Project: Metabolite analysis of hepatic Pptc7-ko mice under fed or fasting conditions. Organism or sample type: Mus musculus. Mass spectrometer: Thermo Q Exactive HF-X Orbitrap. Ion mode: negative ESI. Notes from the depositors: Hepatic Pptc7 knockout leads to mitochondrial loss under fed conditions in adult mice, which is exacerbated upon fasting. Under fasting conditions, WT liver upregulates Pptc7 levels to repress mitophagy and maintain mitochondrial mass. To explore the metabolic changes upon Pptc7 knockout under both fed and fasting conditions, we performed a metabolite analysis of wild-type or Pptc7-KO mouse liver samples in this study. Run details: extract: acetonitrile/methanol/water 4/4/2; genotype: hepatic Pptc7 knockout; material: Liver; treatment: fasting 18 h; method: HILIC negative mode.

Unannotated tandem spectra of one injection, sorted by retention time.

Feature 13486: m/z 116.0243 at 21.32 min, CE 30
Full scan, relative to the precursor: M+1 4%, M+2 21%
65.0133 0.02
79.9448 0.01
89.0135 0.10
116.0244 1.00

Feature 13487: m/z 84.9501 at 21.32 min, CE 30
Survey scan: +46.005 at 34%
68.9552 0.03
84.9501 1.00

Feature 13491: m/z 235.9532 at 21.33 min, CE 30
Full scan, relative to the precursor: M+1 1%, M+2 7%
59.0128 0.01
61.9558 0.01
61.9873 1.00
217.9091 0.02

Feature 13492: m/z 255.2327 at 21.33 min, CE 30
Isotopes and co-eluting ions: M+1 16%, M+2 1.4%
154.9465 0.09
172.9572 0.09
176.9286 0.01
194.9395 0.01
255.2329 1.00

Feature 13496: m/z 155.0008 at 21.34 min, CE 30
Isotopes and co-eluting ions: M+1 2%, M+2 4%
59.0128 1.00
136.9359 0.03

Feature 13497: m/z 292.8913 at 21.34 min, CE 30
232.9243 0.23
274.8808 1.00
292.8914 0.25

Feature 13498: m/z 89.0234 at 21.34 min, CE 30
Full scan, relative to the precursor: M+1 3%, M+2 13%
61.0050 0.01
61.9591 0.01
87.0078 0.02
89.0234 1.00

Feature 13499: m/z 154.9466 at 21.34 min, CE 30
59.0127 1.00
136.9359 0.01
154.9466 0.17

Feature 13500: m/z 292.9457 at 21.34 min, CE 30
232.9244 0.23
274.8808 1.00

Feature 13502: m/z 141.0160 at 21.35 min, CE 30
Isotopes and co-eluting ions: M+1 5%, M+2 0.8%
59.0127 1.00
92.0342 0.20
98.8738 0.19
107.0298 0.28
121.1136 0.22
126.9569 0.21

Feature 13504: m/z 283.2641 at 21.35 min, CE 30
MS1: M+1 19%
201.0250 0.01
283.2642 1.00

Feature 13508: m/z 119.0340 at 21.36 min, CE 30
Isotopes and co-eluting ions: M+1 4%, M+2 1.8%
51.9571 0.84
60.9396 0.81
95.0540 1.00
106.1131 0.88

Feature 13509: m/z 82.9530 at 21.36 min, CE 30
66.9581 0.04
82.9531 1.00

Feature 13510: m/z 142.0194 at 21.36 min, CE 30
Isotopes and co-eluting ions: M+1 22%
59.0128 1.00
60.0161 0.45
78.9796 0.30
78.9823 0.30
89.8975 0.28
93.9411 0.31

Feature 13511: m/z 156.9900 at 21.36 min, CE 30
59.0128 1.00
60.0160 0.02
61.0170 0.06
96.9753 0.02

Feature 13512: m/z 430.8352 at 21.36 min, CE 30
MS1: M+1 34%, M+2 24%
412.8250 1.00

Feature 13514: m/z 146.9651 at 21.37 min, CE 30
61.9873 1.00
62.4897 0.10
64.2315 0.10
75.7840 0.11
75.8654 0.10
82.7716 0.12

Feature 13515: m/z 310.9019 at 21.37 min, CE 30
232.9241 0.02
274.8808 1.00
292.8914 0.57

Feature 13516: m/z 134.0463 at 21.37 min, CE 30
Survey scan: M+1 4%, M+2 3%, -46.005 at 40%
75.9740 0.01
79.0437 0.01
107.0353 0.10
134.0462 1.00

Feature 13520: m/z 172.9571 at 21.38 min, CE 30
76.9688 0.01
136.9356 0.01
154.9465 1.00
172.9572 0.13

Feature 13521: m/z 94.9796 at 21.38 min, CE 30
76.9254 0.01
76.9691 1.00
94.9797 0.30

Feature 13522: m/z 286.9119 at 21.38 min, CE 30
232.9245 1.00

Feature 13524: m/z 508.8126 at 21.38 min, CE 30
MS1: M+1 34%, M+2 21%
83.0731 0.01
112.9466 0.01
134.8779 0.01
219.8457 0.01
227.1146 0.02
275.8743 0.01
300.0344 0.02
396.1554 0.01
412.8242 0.05
490.8018 0.35
508.8127 1.00

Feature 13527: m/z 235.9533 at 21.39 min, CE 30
59.0127 0.01
61.9557 0.02
61.9872 1.00
217.9091 0.02

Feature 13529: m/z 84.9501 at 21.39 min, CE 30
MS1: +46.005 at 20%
68.9551 0.03
84.9501 1.00

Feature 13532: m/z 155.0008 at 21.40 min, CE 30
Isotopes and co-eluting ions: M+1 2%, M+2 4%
58.9834 0.01
59.0127 1.00
136.9358 0.01

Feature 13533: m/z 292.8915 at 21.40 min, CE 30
232.9244 0.22
274.8808 1.00
292.8914 0.24

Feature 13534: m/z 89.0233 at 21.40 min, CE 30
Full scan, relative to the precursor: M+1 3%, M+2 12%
61.0132 0.01
71.0128 0.04
84.1054 0.01
87.0078 0.03
89.0234 1.00

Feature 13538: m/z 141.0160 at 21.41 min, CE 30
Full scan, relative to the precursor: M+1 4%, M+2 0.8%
51.2820 0.21
55.2195 0.20
59.0127 1.00
59.1617 0.20
64.5352 0.22
86.5900 0.20
99.6082 0.26
106.0223 0.22
127.9244 0.18
129.3204 0.22

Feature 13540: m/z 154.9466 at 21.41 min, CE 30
59.0127 1.00
136.9358 0.01
154.9465 0.15

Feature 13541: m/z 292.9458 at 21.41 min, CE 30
232.9245 0.23
274.8809 1.00

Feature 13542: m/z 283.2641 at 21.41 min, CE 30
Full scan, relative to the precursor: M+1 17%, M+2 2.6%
283.2642 1.00

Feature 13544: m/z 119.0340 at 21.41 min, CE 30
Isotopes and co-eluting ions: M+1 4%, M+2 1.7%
74.3462 0.95
93.0673 1.00

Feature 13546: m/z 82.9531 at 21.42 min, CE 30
66.9581 0.04
82.9531 1.00

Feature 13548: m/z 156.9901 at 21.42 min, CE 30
59.0127 1.00
60.0160 0.02
61.0169 0.06
96.9752 0.02

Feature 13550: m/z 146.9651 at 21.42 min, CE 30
51.8797 0.12
57.5193 0.13
61.9874 1.00
83.4729 0.12
85.5263 0.13
133.8768 0.12
141.7710 0.12

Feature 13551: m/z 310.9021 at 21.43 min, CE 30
232.9244 0.02
274.8808 1.00
292.8914 0.53

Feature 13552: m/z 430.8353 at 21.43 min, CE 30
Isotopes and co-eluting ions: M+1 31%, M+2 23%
314.8738 0.01
412.8249 1.00

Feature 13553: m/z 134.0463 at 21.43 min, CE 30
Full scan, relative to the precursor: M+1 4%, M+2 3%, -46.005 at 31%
51.0848 0.01
56.2059 0.01
85.7245 0.01
104.6994 0.01
107.0353 0.08
134.0462 1.00

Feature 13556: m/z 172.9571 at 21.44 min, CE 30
76.9688 0.01
154.9465 1.00
172.9572 0.13

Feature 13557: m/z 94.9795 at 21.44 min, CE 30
76.9254 0.01
76.9690 1.00
94.9796 0.30

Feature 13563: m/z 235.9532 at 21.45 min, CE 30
61.9557 0.01
61.9872 1.00
217.9094 0.02

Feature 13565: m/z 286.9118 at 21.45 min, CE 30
232.9244 1.00

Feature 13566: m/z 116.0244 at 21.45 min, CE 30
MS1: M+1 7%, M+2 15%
55.9008 0.01
65.0134 0.02
85.8853 0.01
89.0135 0.10
90.8957 0.01
116.0244 1.00

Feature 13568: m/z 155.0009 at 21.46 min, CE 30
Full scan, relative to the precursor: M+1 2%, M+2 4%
58.9834 0.02
59.0127 1.00
59.0413 0.01
136.9359 0.01

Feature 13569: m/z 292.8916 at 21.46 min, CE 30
232.9244 0.23
274.8809 1.00
292.8914 0.24

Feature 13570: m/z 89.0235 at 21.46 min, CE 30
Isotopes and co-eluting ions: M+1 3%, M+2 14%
55.4413 0.01
71.0128 0.03
72.4118 0.01
72.9761 0.01
74.6362 0.01
78.1403 0.01
79.4365 0.01
89.0234 1.00

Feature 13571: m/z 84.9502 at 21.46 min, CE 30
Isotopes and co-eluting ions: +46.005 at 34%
68.9552 0.03
84.9502 1.00

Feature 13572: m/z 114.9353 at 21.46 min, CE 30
71.0492 0.02
114.9353 1.00

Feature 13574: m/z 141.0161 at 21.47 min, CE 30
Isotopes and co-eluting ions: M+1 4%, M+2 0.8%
58.6126 0.20
59.0127 1.00
67.1891 0.24
71.4246 0.20
121.1174 0.24

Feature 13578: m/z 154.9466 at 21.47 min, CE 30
58.9834 0.01
59.0127 1.00
136.9357 0.01
154.9465 0.15

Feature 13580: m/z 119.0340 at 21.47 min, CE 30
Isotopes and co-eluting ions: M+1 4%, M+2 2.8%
70.6301 0.93
81.9213 0.78
86.4184 1.00
91.7915 0.80
93.1313 0.81
97.1845 0.81
102.2652 0.98

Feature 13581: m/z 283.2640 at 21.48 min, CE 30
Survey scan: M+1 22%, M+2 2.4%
201.0250 0.01
283.2642 1.00

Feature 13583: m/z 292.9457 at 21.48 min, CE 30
232.9244 0.23
274.8809 1.00

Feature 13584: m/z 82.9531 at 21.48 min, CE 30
66.9581 0.04
82.9531 1.00

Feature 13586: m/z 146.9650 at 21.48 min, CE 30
61.9872 1.00
71.0892 0.11
72.0437 0.12
78.9212 0.12
134.1131 0.13

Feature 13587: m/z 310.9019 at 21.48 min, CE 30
232.9243 0.02
274.8807 1.00
292.8913 0.59

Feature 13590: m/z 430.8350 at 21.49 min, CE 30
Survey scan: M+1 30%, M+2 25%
314.8736 0.01
412.8250 1.00

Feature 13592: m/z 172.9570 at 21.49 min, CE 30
76.9688 0.01
154.8219 0.01
154.9465 1.00
172.9572 0.14

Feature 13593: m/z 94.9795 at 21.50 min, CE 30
76.9252 0.02
76.9690 1.00
94.9796 0.28

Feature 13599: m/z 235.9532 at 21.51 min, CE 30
61.9873 1.00
217.9093 0.02

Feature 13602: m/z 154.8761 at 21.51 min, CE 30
58.9835 0.02
59.0128 1.00
136.9359 0.01

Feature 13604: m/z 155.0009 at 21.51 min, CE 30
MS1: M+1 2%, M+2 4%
58.9834 0.02
59.0127 1.00
136.9358 0.01
